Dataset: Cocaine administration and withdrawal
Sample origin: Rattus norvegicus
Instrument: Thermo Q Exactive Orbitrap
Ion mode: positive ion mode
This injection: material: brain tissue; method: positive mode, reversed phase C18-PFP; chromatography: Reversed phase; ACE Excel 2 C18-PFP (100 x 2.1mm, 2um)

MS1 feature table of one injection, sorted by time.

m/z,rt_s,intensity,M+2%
672.6,182,3.6e4,-
999.6,182,3.1e4,-
943.1,182,3.1e4,-
964.7,182,3.0e4,-
965.9,182,2.9e4,-
274.2,182,2.9e4,-
278.3,182,2.8e4,-
572.2,182,2.8e4,-
865.1,182,2.4e4,-
855.2,182,6.0e4,-
765.4,182,5.8e4,-
770.0,182,5.6e4,-
784.6,182,4.3e4,-
643.6,182,3.6e4,-
832.1,182,3.1e4,-
326.3,182,2.6e4,-
536.1,182,2.5e4,-
707.9,183,6.7e4,-
854.6,183,5.8e4,-
720.1,183,5.0e4,-
774.9,183,4.2e4,-
550.4,183,3.8e4,-
768.9,183,3.5e4,-
206.2,183,3.2e4,-
647.6,183,3.0e4,-
614.3,183,3.0e4,-
445.0,183,2.8e4,-
719.7,183,6.8e4,-
735.5,183,6.1e4,-
796.0,183,5.9e4,-
578.5,183,5.6e4,-
778.8,183,4.9e4,-
332.2,183,4.4e4,-
473.8,183,4.0e4,-
644.6,183,3.0e4,-
697.5,183,2.8e4,-
653.8,183,2.7e4,-
611.7,183,2.5e4,-
856.9,183,2.5e4,-
788.4,183,9.5e4,-
782.5,183,4.2e4,-
600.3,183,3.7e4,-
778.4,183,3.4e4,-
232.1,183,3.3e4,-
411.4,183,3.3e4,-
745.5,183,3.3e4,-
932.1,183,2.6e4,-
833.2,183,2.5e4,-
742.6,184,7.7e4,-
821.6,184,6.0e4,-
731.0,184,4.3e4,-
787.6,184,4.1e4,-
481.4,184,3.5e4,-
459.3,184,3.1e4,-
622.1,184,2.8e4,-
610.7,184,2.7e4,-
774.4,184,9.8e4,-
795.2,184,8.1e4,-
810.1,184,3.5e4,-
746.6,184,3.4e4,-
618.3,184,2.9e4,-
797.2,184,2.4e4,-
758.5,185,8.8e4,-
702.2,185,8.2e4,-
777.5,185,6.3e4,-
741.8,185,5.9e4,-
775.2,185,5.5e4,-
803.1,185,5.0e4,-
642.6,185,4.9e4,-
817.8,185,4.8e4,-
172.2,185,4.6e4,-
830.2,185,4.3e4,-
764.7,185,4.2e4,-
750.5,185,4.0e4,-
737.8,185,3.8e4,-
819.9,185,3.7e4,-
589.7,185,3.2e4,-
675.3,185,3.0e4,-
877.4,185,7.4e4,-
731.9,185,7.2e4,-
763.2,185,7.1e4,-
378.2,185,6.8e4,-
619.9,185,5.4e4,-
845.7,185,5.2e4,-
825.7,185,5.1e4,-
585.6,185,4.4e4,-
818.9,185,4.3e4,-
659.5,185,4.3e4,-
553.9,185,3.7e4,-
621.4,185,3.6e4,-
738.2,185,3.5e4,-
792.0,185,3.4e4,-
256.1,185,3.2e4,-
871.1,185,2.9e4,-
852.4,185,2.7e4,-
614.1,185,2.7e4,-
683.4,185,2.7e4,-
635.1,185,2.5e4,-
828.8,186,9.2e4,-
711.4,186,5.1e4,-
866.2,186,2.6e4,-
873.8,186,2.4e4,-
156.1,186,9.1e4,-
928.9,186,4.4e4,-
629.4,186,4.4e4,-
780.9,186,3.8e4,-
875.1,186,3.7e4,-
805.4,186,3.3e4,-
273.2,186,3.1e4,-
739.7,186,3.0e4,-
876.5,186,3.0e4,-
604.0,186,2.8e4,-
864.5,186,2.8e4,-
277.1,186,2.7e4,-
301.9,186,2.6e4,-
995.5,186,2.6e4,-
779.4,186,2.5e4,-
894.1,186,2.4e4,-
138.3,186,1.1e5,-
267.1,186,9.0e4,16
658.5,186,8.7e4,-
348.1,186,7.1e4,-
672.2,186,5.4e4,-
651.9,186,5.2e4,-
684.4,186,4.9e4,-
155.2,186,4.8e4,-
691.5,186,4.8e4,-
638.7,186,3.9e4,-
657.2,186,3.6e4,-
806.1,186,3.6e4,-
747.4,186,3.6e4,-
276.1,186,3.1e4,-
568.2,186,3.0e4,-
615.4,186,2.7e4,-
852.9,186,2.6e4,-
906.1,186,2.6e4,-
915.6,186,2.6e4,-
712.1,186,2.5e4,-
611.1,186,2.5e4,-
837.0,186,2.4e4,-
726.7,187,9.2e4,-
855.1,187,8.1e4,-
733.8,187,7.6e4,-
692.1,187,7.2e4,-
968.6,187,5.9e4,-
993.9,187,5.4e4,-
779.8,187,4.6e4,-
790.9,187,4.0e4,-
790.0,187,3.7e4,-
796.9,187,3.7e4,-
346.2,187,3.3e4,-
827.3,187,3.2e4,-
873.1,187,2.8e4,-
943.8,187,2.7e4,-
325.1,187,2.7e4,-
560.1,187,2.4e4,-
670.4,187,2.4e4,-
759.5,187,7.4e4,-
694.8,187,7.4e4,-
659.8,187,7.0e4,-
806.5,187,6.5e4,-
773.2,187,5.5e4,-
648.6,187,5.0e4,-
882.3,187,3.6e4,-
975.7,187,3.5e4,-
835.6,187,3.2e4,-
347.4,187,3.0e4,-
953.8,187,2.9e4,-
793.9,187,2.7e4,-
569.1,187,2.6e4,-
947.5,187,2.6e4,-
304.1,187,2.6e4,-
708.0,188,7.3e4,-
773.5,188,5.8e4,-
597.2,188,5.1e4,-
645.5,188,4.8e4,-
925.6,188,4.0e4,-
588.5,188,3.8e4,-
830.8,188,3.7e4,-
293.2,188,3.7e4,-
680.1,188,3.6e4,-
729.3,188,3.4e4,-
565.2,188,3.3e4,-
840.2,188,3.3e4,-
661.7,188,3.1e4,-
766.2,188,3.0e4,-
849.8,188,3.0e4,-
789.5,188,2.8e4,-
636.9,188,2.7e4,-
95.3,188,1.0e5,-
908.7,188,6.9e4,-
188.1,188,4.4e4,-
823.3,188,4.4e4,-
943.4,188,4.0e4,-
762.6,188,3.9e4,-
776.2,188,3.8e4,-
748.3,188,3.8e4,-
506.3,188,3.1e4,-
836.4,188,3.0e4,-
765.3,188,2.9e4,-
